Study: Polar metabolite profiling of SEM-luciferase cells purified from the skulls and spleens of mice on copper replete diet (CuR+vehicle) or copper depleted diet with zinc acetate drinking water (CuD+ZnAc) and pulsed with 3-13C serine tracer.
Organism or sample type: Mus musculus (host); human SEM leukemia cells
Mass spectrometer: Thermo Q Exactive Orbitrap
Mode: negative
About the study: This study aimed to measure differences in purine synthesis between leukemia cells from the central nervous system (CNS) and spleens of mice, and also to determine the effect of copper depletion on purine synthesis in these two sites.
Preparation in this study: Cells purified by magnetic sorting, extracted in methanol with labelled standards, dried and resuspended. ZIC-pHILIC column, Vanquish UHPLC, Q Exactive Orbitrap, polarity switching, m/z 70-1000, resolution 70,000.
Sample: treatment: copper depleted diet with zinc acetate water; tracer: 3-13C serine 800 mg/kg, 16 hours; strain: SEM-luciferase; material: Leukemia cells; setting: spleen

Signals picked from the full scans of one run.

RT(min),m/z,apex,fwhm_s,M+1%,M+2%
6.43,305.052,1.0e6,54,-,-
6.43,401.059,9.7e5,41,-,-
6.43,98.025,5.1e5,73,-,-
6.43,197.996,3.9e5,7,-,-
6.43,423.041,2.5e5,17,-,-
6.43,151.001,2.2e5,8,-,-
6.43,201.982,2.1e5,9,-,-
6.43,432.084,1.9e5,9,-,-
6.45,205.160,1.3e6,66,-,-
6.45,415.009,4.2e5,29,-,-
6.45,171.139,3.0e5,59,-,-
6.45,101.036,2.9e5,12,-,-
6.45,233.067,2.8e5,18,-,-
6.45,237.077,2.5e5,32,-,-
6.45,223.025,2.4e5,12,-,-
6.47,291.009,8.0e5,22,-,-
6.47,364.054,7.6e5,33,-,-
6.47,244.008,6.4e5,13,-,-
6.47,269.132,4.2e5,74,-,-
6.47,118.015,4.2e5,44,-,-
6.47,846.592,3.3e5,8,-,-
6.47,111.995,2.4e5,14,-,-
6.49,271.050,5.1e5,12,-,-
6.49,229.036,4.5e5,20,-,-
6.49,136.994,3.9e5,10,-,-
6.49,326.014,2.2e5,14,-,-
6.51,257.031,8.5e5,20,-,-
6.51,153.992,3.3e5,18,-,-
6.51,204.979,2.1e5,9,-,-
6.51,222.099,1.9e5,10,-,-
6.53,131.035,9.0e5,20,-,-
6.53,405.049,3.6e5,30,-,-
6.55,505.066,5.5e5,21,-,-
6.55,327.181,4.9e5,62,-,-
6.55,451.092,4.0e5,23,-,-
6.55,251.078,3.7e5,38,-,-
6.55,425.058,3.2e5,14,-,-
6.55,308.991,2.0e5,15,-,-
6.57,132.057,1.0e6,9,-,-
6.57,109.041,9.6e5,15,-,-
6.57,361.079,9.3e5,25,-,-
6.57,408.061,8.3e5,9,-,-
6.57,221.082,8.0e5,63,-,-
6.57,331.049,8.0e5,20,-,-
6.57,125.900,5.1e5,22,-,-
6.57,391.090,4.4e5,32,-,-
6.57,427.055,3.9e5,16,-,-
6.57,381.080,3.3e5,18,-,-
6.57,422.057,2.8e5,18,-,-
6.57,159.067,2.4e5,5,-,-
6.59,382.064,1.3e6,32,-,-
6.59,403.062,7.8e5,31,-,-
6.59,223.046,3.6e5,29,-,-
6.59,334.999,3.4e5,24,-,-
6.59,578.932,3.2e5,10,-,-
6.59,389.074,2.9e5,24,-,-
6.59,229.997,2.8e5,20,-,-
6.59,277.944,2.3e5,21,-,-
6.59,185.083,2.0e5,9,-,-
6.61,383.116,7.6e5,17,-,-
6.61,331.068,6.2e5,29,-,-
6.61,381.032,4.7e5,24,-,-
6.61,226.182,3.8e5,61,-,-
6.61,241.218,2.4e5,35,-,-
6.63,151.997,1.4e6,29,-,-
6.63,404.046,5.3e5,30,-,-
6.63,136.994,3.8e5,21,-,-
6.63,145.051,3.7e5,27,-,-
6.63,251.998,3.4e5,12,-,-
6.63,846.591,2.8e5,7,-,-
6.63,215.013,2.5e5,5,-,-
6.65,293.176,1.7e6,74,-,-
6.65,287.052,1.3e6,14,-,-
6.65,325.999,7.0e5,15,-,-
6.65,142.981,2.7e5,12,-,-
6.66,295.886,1.7e6,57,11,87
6.66,336.328,1.4e6,63,-,-
6.66,191.040,1.3e6,66,23,-
6.66,165.020,4.8e5,66,-,-
6.66,173.094,2.6e5,8,-,-
6.66,343.030,2.6e5,10,-,-
6.66,236.106,2.2e5,20,-,-
6.68,162.041,6.4e5,50,-,-
6.68,342.045,3.9e5,36,-,-
6.68,171.103,3.4e5,59,-,-
6.68,410.048,3.2e5,35,-,-
6.68,821.578,2.7e5,17,-,-
6.68,377.074,2.0e5,17,-,-
6.70,379.071,7.5e5,13,-,-
6.70,302.053,7.2e5,8,-,-
6.70,183.013,4.5e5,53,-,-
6.70,189.052,4.1e5,46,-,-
6.70,139.994,2.5e5,14,-,-
6.70,91.030,2.1e5,12,-,-
6.70,397.081,2.1e5,5,-,-
6.72,173.082,7.6e5,21,-,-
6.72,390.050,7.3e5,23,-,-
6.72,111.020,6.3e5,27,-,-
6.72,172.958,5.0e5,51,-,-
6.72,281.249,4.2e5,55,-,-
6.72,135.971,3.4e5,37,-,-
6.72,267.073,3.1e5,17,-,-
6.72,126.986,2.1e5,16,-,-
6.72,201.078,2.0e5,8,-,-
6.74,112.988,2.4e6,18,-,-
6.74,433.081,1.1e6,13,-,-
6.74,395.065,1.0e6,12,-,-
6.74,359.050,8.2e5,13,-,-
6.74,201.052,8.0e5,21,-,-
6.74,386.036,4.7e5,44,-,-
6.74,449.076,4.4e5,29,-,-
6.74,299.881,4.1e5,51,-,-
6.74,393.050,3.7e5,12,-,-
6.74,394.069,3.5e5,10,-,-
6.74,379.090,3.2e5,38,-,-
6.74,84.009,2.9e5,40,-,-
6.74,157.087,2.4e5,10,-,-
6.74,277.145,2.1e5,12,-,-
6.76,349.015,1.0e6,17,-,-
6.76,125.900,5.2e5,31,-,-
6.76,495.081,3.9e5,42,-,-
6.76,164.039,2.9e5,8,-,-
6.78,381.050,2.9e6,18,-,-
6.78,362.043,2.3e6,24,-,-
6.78,403.557,2.1e6,21,38,-
6.78,365.054,2.1e6,36,17,-
6.78,72.993,1.9e6,73,-,-
6.78,254.698,1.1e6,14,-,-
6.78,351.075,9.6e5,10,-,-
6.78,198.005,2.5e5,40,-,-
6.80,123.902,1.2e6,63,-,-
6.80,277.038,9.5e5,17,-,-
6.80,141.020,7.3e5,21,-,-
6.80,323.080,5.3e5,24,-,-
6.80,363.095,4.1e5,45,-,-
6.80,132.031,2.5e5,25,-,-
6.80,346.059,2.4e5,7,-,-
6.82,366.074,9.5e5,9,-,-
6.82,405.086,7.4e5,20,-,-
6.82,267.026,4.5e5,15,-,-
6.82,373.064,3.9e5,21,-,-
6.82,432.084,3.5e5,15,-,-
6.82,179.035,2.3e5,8,-,-
6.84,174.013,2.7e6,25,-,-
6.84,102.056,1.2e6,21,-,-
6.84,258.024,1.1e6,16,-,-
6.84,362.055,9.9e5,21,-,-
6.84,808.124,9.9e5,17,43,-
6.84,272.023,9.2e5,21,-,-
6.84,380.053,7.6e5,25,-,-
6.84,229.959,7.4e5,27,-,-
6.84,291.084,6.4e5,38,-,-
6.84,199.991,5.8e5,71,-,-
6.84,383.065,4.4e5,40,-,-
6.84,359.024,4.3e5,24,-,-
6.84,212.018,4.1e5,55,-,-
6.84,421.080,3.4e5,10,-,-
6.84,354.058,3.2e5,31,-,-
6.84,237.125,3.2e5,9,-,-
6.84,134.865,3.1e5,9,-,-
6.84,276.042,2.5e5,9,-,-
6.84,91.022,2.4e5,25,-,-
6.86,291.054,1.1e6,21,-,-
6.86,369.086,6.6e5,17,-,-
6.86,129.031,5.1e5,81,-,-
6.86,185.007,4.8e5,16,-,-
6.86,342.981,4.7e5,21,-,-
6.86,337.332,4.7e5,59,-,-
6.86,364.058,4.4e5,8,-,-
6.86,321.064,3.4e5,20,-,-
6.86,437.073,3.4e5,21,-,-
6.86,98.490,3.2e5,38,-,-
6.86,297.244,3.1e5,33,-,-
6.86,82.030,3.0e5,42,-,-
6.86,431.059,2.5e5,14,-,-
6.86,81.046,2.5e5,16,-,-
6.88,336.063,2.8e6,20,-,-
6.88,249.043,1.3e6,15,-,-
6.88,309.054,1.1e6,15,-,-
6.88,338.079,9.6e5,22,-,-
6.88,184.962,4.3e5,29,-,-
6.88,245.982,2.8e5,12,-,-
6.88,318.996,2.4e5,13,-,-
6.90,308.068,3.2e6,23,-,-
6.90,376.051,1.1e6,22,29,-
6.90,86.025,7.5e5,53,-,-
6.90,305.025,7.3e5,18,-,-
6.90,338.974,5.9e5,18,-,-
6.90,199.171,4.9e5,65,-,-
6.90,366.997,4.6e5,29,-,-
6.90,135.039,4.4e5,5,-,-
6.90,329.073,3.1e5,16,-,-
6.92,353.054,2.2e6,37,-,-
6.92,263.059,2.0e6,24,-,-
6.92,349.040,2.0e6,15,-,-
6.92,135.945,1.5e6,71,-,-
6.92,348.056,1.0e6,21,-,-
6.92,341.020,9.1e5,20,-,-
6.92,244.028,8.0e5,25,-,-
6.92,185.969,5.7e5,28,-,-
